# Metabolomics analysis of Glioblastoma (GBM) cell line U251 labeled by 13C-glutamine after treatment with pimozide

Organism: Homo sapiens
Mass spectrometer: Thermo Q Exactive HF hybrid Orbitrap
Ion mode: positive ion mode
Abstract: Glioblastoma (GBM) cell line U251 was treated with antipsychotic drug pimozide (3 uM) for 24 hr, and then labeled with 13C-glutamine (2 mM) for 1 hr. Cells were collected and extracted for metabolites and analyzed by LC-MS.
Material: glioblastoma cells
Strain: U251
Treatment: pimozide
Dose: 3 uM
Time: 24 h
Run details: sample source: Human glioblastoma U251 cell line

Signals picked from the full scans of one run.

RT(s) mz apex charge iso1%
410 204.927 7.6e6 1 4
410 258.899 7.4e6 1 4
410 286.930 6.0e6 1 5
410 354.917 5.3e6 1 7
410 340.901 4.4e6 1 6
410 218.943 4.0e6 1 4
410 422.905 3.8e6 1 7
410 190.912 3.6e6 - -
410 122.071 3.4e6 1 7
410 436.920 3.2e6 1 11
410 288.888 3.1e6 - -
410 368.932 2.8e6 1 7
410 408.889 2.8e6 1 7
410 274.873 2.4e6 - -
410 370.891 1.8e6 - -
410 438.878 1.6e6 - -
411 242.925 1.8e7 1 4
411 188.953 1.1e7 1 4
411 106.950 7.3e6 - -
411 202.969 7.1e6 1 5
411 120.966 5.1e6 - -
411 284.972 2.7e6 1 7
411 504.908 2.5e6 1 12
411 490.893 2.3e6 1 10
411 434.962 2.1e6 - -
411 256.941 3.0e7 1 5
411 270.956 1.5e7 1 6
411 338.943 9.5e6 1 6
411 324.927 7.0e6 1 7
411 406.930 6.4e6 1 8
411 352.959 5.4e6 1 8
411 420.946 5.1e6 1 11
411 174.938 4.0e6 - -
411 392.915 4.0e6 1 6
411 488.934 3.9e6 1 10
411 474.918 3.9e6 1 11
411 502.950 2.4e6 1 12
411 556.920 2.0e6 1 12
411 310.912 1.9e6 - -
411 542.907 1.6e6 1 8
411 460.902 1.5e6 - -
411 570.936 1.7e6 1 9
411 60.056 2.0e6 - -
411 170.032 6.3e6 - -
412 154.058 2.1e7 1 5
412 64.016 1.7e6 - -
412 132.076 1.1e8 1 5
412 136.048 1.0e7 1 5
412 176.040 9.5e6 - -
412 146.165 4.5e6 1 8
413 203.223 6.3e6 - -
414 126.022 4.0e6 - -
414 148.004 2.9e6 - -
415 169.985 7.1e6 - -
415 284.009 2.6e6 - -
415 251.988 1.8e6 - -
415 319.975 1.7e6 1 4
415 269.992 1.5e6 - -
415 134.019 8.6e6 1 4
415 90.055 2.8e6 - -
415 300.003 4.1e6 1 9
415 232.016 2.2e6 - -
415 328.034 2.1e6 1 13
416 164.029 2.7e7 1 5
416 120.065 7.2e6 1 5
416 314.019 6.0e6 1 10
416 246.032 3.5e6 1 5
416 382.006 1.9e6 - -
416 348.078 1.9e7 1 12
416 362.094 1.4e7 - -
416 296.065 6.6e6 1 10
416 430.081 3.5e6 1 12
416 396.022 1.9e6 1 6
417 280.091 9.3e7 1 9
417 258.109 3.7e7 1 10
417 416.066 2.3e6 1 13
417 104.107 1.8e7 1 6
418 554.962 6.1e6 1 14
418 608.935 3.7e6 1 14
418 636.964 3.2e6 - -
418 104.070 2.9e6 - -
418 690.934 2.4e6 - -
418 594.919 1.8e6 - -
418 676.918 1.8e6 - -
418 226.951 4.4e7 - -
418 322.969 2.3e7 - -
418 404.972 1.8e7 - -
418 390.957 1.7e7 - -
418 158.964 1.7e7 - -
418 472.960 1.2e7 - -
418 308.954 1.2e7 - -
418 458.944 9.5e6 - -
418 376.941 8.2e6 1 9
418 540.948 6.7e6 - -
418 622.948 4.4e6 - -
418 526.932 4.1e6 - -
418 444.928 3.7e6 - -
418 294.938 2.2e6 - -
419 129.066 4.7e6 - -
419 227.954 1.6e6 - -
420 191.040 2.1e6 - -
421 156.064 3.5e6 - -
421 174.075 4.1e7 - -
421 152.093 2.4e7 - -
421 135.066 1.3e7 - -
421 157.048 2.4e6 - -
421 195.053 1.6e6 - -
421 196.057 5.3e7 - -
421 278.059 1.1e7 1 2
421 264.044 7.3e6 - -
421 332.031 7.1e6 1 2
421 360.062 4.0e6 1 7
421 496.037 3.2e6 1 10
421 482.022 2.1e6 - -
421 346.046 1.0e7 1 4
421 428.049 4.9e6 - -
421 414.034 4.3e6 - -
421 564.024 2.3e6 - -
421 578.040 2.3e6 1 15
421 510.053 2.1e6 - -
421 212.030 1.8e6 - -
421 442.065 1.6e6 - -
421 88.058 1.5e6 - -
422 351.000 4.9e6 - -
422 104.992 9.1e7 1 2
422 90.976 7.8e7 - -
422 172.979 5.3e7 1 4
422 186.995 4.3e7 1 4
422 240.967 9.6e7 1 5
422 254.982 6.8e7 1 5
422 64.016 2.4e6 - -
422 405.975 1.8e6 - -
422 336.985 1.8e7 - -
422 268.998 1.5e7 1 7
422 418.988 9.7e6 - -
423 64.016 2.4e6 - -
423 323.972 1.6e6 - -
423 704.950 2.0e6 - -
424 486.975 1.0e7 1 13
424 568.978 4.0e6 - -
424 64.016 2.1e6 - -
425 433.003 2.1e6 - -
425 500.991 4.5e6 - -
427 419.986 1.6e6 - -
428 284.009 2.7e6 - -
428 269.993 5.6e6 - -
428 120.003 1.5e7 - -
428 76.039 3.2e6 - -
428 255.977 2.4e6 - -
429 330.072 1.0e7 1 13
429 308.090 8.5e6 1 11
429 374.036 8.5e6 1 12
429 352.054 7.9e6 1 12
429 313.107 5.9e6 1 6
429 379.052 5.8e6 1 7
429 357.070 5.5e6 1 7
429 456.039 2.6e6 1 18
429 442.023 2.3e6 1 15
429 461.056 1.9e6 1 10
429 447.040 1.7e6 1 5
429 335.089 7.3e6 1 6
429 90.055 2.1e6 1 4
431 203.052 8.4e6 1 7
431 225.034 4.8e6 - -
431 271.039 3.7e6 1 9
431 60.044 1.6e6 - -
431 285.055 3.2e6 1 10
434 300.004 1.6e6 - -
435 150.013 1.3e7 - -
435 106.050 6.4e6 1 4
436 369.012 1.9e6 1 3
436 154.058 2.2e6 - -
436 195.034 3.2e6 - -
436 153.077 6.8e7 1 0
436 197.041 3.8e7 - -
436 148.060 2.9e7 1 7
436 135.066 1.2e7 - -
436 151.070 5.8e6 - -
436 130.050 5.5e6 1 7
436 88.058 5.0e6 - -
436 393.074 2.9e6 - -
436 152.074 2.2e6 - -
436 296.008 2.1e6 - -
436 281.993 2.0e6 1 9
436 349.110 1.6e6 - -
436 192.024 1.7e7 1 7
436 219.023 1.6e7 - -
436 214.006 7.4e6 1 7
436 301.025 4.6e6 - -
436 287.010 4.2e6 - -
436 371.092 3.4e6 - -
436 366.075 3.1e6 - -
436 388.057 2.6e6 1 9
436 415.056 1.6e6 - -
436 106.068 2.3e6 - -
436 213.015 2.1e6 - -
436 175.059 5.9e6 - -
436 170.042 2.4e6 1 8
441 216.063 1.9e6 1 6
441 238.045 1.7e6 1 6
442 123.055 1.9e6 1 7
444 344.058 3.6e6 1 14
444 366.039 1.9e6 1 13
444 322.076 4.5e6 1 12
445 206.055 2.1e7 1 5
445 228.037 3.6e6 1 6
445 222.029 2.9e6 1 6
446 184.073 6.0e7 1 6
446 138.058 3.8e6 - -
446 182.022 1.9e6 - -
446 178.008 2.8e6 1 6
446 134.044 4.8e6 1 6
450 203.150 2.5e6 1 9
451 132.076 7.3e6 - -
452 212.043 6.0e7 1 4
452 216.014 1.2e7 1 4
452 234.025 1.1e7 1 4
452 237.996 6.4e6 1 4
452 136.048 1.8e6 1 3
458 242.641 1.8e6 2 26
460 630.068 2.6e6 1 21
460 608.088 4.9e6 1 20
463 277.139 3.0e6 1 12
464 164.930 1.6e6 - -
465 262.906 1.8e6 - -
465 142.948 9.4e6 - -
466 240.925 2.2e6 - -
466 98.984 2.0e6 - -
468 184.073 4.4e6 1 5
469 399.143 2.7e6 1 20
471 122.081 7.5e6 1 4
472 189.159 4.0e6 1 9
472 223.074 2.6e6 1 8
480 260.196 1.9e6 - -
481 307.082 1.7e6 2 26
481 309.591 2.4e6 2 21
481 259.021 3.7e6 1 7
481 277.031 1.7e6 1 8
481 299.013 1.7e6 1 7
506 341.002 1.5e6 1 8
513 130.086 1.8e7 1 7
513 169.094 4.4e6 1 7
513 147.112 4.7e7 1 7
518 110.071 7.6e6 1 5
518 178.058 5.4e6 - -
519 156.076 5.5e7 1 7
520 203.223 7.9e6 - -
521 176.122 5.8e6 1 7
521 175.119 9.2e7 - -
521 197.101 2.1e6 - -
537 161.128 2.1e6 - -
550 224.128 6.2e6 1 13
550 123.080 8.8e6 1 7
550 202.180 2.1e6 1 12
550 158.154 2.0e6 1 9
550 204.123 1.7e6 1 10
551 268.104 4.0e6 1 11
552 284.098 3.4e6 1 11
552 307.043 2.8e6 1 12
552 137.046 2.3e6 1 6
552 322.054 1.6e6 - -
552 291.069 3.5e6 1 12
552 306.080 2.3e6 - -
552 508.002 2.0e6 1 13
558 98.975 2.4e6 1 3
558 171.149 2.0e6 1 10
559 188.175 4.6e7 1 9
561 194.117 8.0e6 1 12
565 166.086 1.3e8 1 10
565 120.080 5.3e7 1 8
565 103.054 4.6e6 1 8
565 188.068 1.9e6 1 11
572 156.138 2.2e6 - -
575 139.098 2.4e6 - -
575 151.096 1.6e6 - -
576 173.078 2.0e6 1 7
583 234.181 4.0e6 - -
591 263.095 2.5e6 1 15
606 242.099 8.2e7 1 10
606 258.073 1.4e7 1 10
606 278.171 2.9e6 1 13
606 220.117 1.9e8 1 10
606 202.107 2.6e6 1 11
606 461.210 3.6e7 1 21
607 195.122 1.2e7 - -
613 212.149 1.6e6 - -
613 217.104 2.7e6 - -
615 232.154 2.0e6 1 12
624 142.035 4.0e6 - -
624 202.056 2.2e6 - -
624 232.154 3.1e7 1 13
624 234.160 1.1e7 1 10
624 184.045 4.5e6 1 15
624 124.024 2.9e6 - -
624 165.051 2.7e6 1 14
625 122.081 2.7e6 - -
642 89.107 2.3e7 1 0
642 72.081 2.7e7 - -
647 205.097 1.6e7 - -
647 188.070 8.7e6 1 12
648 206.100 1.9e6 1 9
649 298.096 3.1e6 1 11
650 239.148 1.5e7 1 11
650 256.175 8.2e6 - -
651 261.130 1.9e6 - -
672 136.073 2.2e6 1 7
672 227.175 4.7e6 1 13
672 114.091 2.5e8 1 7
680 146.165 5.5e7 - -
680 129.138 5.5e6 1 8
680 112.112 2.1e6 - -
681 147.168 4.2e6 - -
688 300.201 9.9e6 1 13
688 283.174 2.4e6 1 14
712 246.169 6.9e6 1 13
717 60.044 4.0e6 - -
717 122.081 2.5e6 - -
717 118.086 1.7e6 - -
718 320.188 6.5e7 1 20
718 162.098 2.3e6 - -
719 160.598 3.6e7 2 20
719 161.596 1.1e7 1 2
720 323.188 4.2e6 - -
721 344.227 3.9e6 1 18
722 246.170 2.4e6 1 15
734 828.420 1.6e6 - -
734 828.086 2.4e6 - -
734 827.919 1.6e6 3 138
738 146.165 9.8e6 1 7
740 203.223 5.7e6 1 11
755 130.159 3.3e6 - -
757 193.143 2.9e6 1 10
758 215.125 1.9e6 1 9
767 61.028 1.7e6 - -
771 296.170 2.7e6 1 14
796 210.110 8.2e6 1 10
796 170.117 6.0e6 1 10
796 188.128 4.1e6 1 9
847 165.091 1.9e6 - -
849 183.101 1.6e6 1 11
860 204.105 2.5e6 1 9
877 217.107 3.2e6 1 11
877 251.185 7.6e6 1 13
911 163.132 5.9e6 1 9
912 274.164 2.2e6 - -
919 236.112 1.1e7 1 10
919 159.065 3.5e6 1 7
954 214.122 8.6e6 1 16
958 198.149 9.7e6 1 12
958 238.141 1.1e7 1 12
958 216.159 7.5e6 1 12
962 171.149 4.9e6 1 10
974 214.122 5.0e6 1 19
978 776.415 1.9e6 2 91
997 841.859 1.6e6 - -
997 252.156 1.5e7 1 13
997 230.174 1.2e7 1 13
997 212.164 9.0e6 1 13
1002 158.190 3.7e6 1 11
1004 231.133 2.5e6 - -
1007 258.169 1.7e6 1 15
1020 109.101 1.9e6 1 9
1028 509.355 4.0e6 1 28
1028 244.190 1.0e8 1 14
1028 226.180 6.4e7 1 14
1028 266.172 4.6e7 1 14
1028 282.146 3.2e6 1 18
1028 198.185 2.5e6 1 12
1028 180.174 1.7e6 1 12
1030 195.138 3.8e6 1 14
1030 230.174 4.7e6 1 13
1030 213.148 2.2e6 - -
1039 211.132 1.6e6 1 14
1042 246.152 3.6e6 1 13
1052 264.232 4.4e6 - -
1056 261.109 2.5e6 1 14
1059 239.164 6.1e6 1 15
1059 123.080 4.2e6 1 7
1060 205.143 2.1e6 1 11
1071 192.138 5.3e6 1 13
1071 228.195 7.4e6 1 14
1071 250.177 4.4e6 1 15
1073 221.117 2.2e6 1 14
1080 172.169 4.6e6 1 11
1083 158.153 3.0e7 1 10
1087 109.101 2.5e6 1 9
1087 272.185 2.9e6 1 16
1087 255.158 2.8e6 1 15
1088 225.196 1.8e6 1 14
1095 249.205 2.0e6 1 14
1096 255.156 2.7e6 1 13
1104 172.169 1.5e6 1 11
1121 255.195 2.8e6 1 15
1123 393.285 2.8e6 1 23
1131 318.190 4.8e6 1 17
1132 172.169 1.9e6 1 10
1142 186.185 4.3e6 1 12
1149 249.182 1.6e6 1 15
1149 227.200 6.6e6 1 15
1149 244.227 2.1e6 1 16
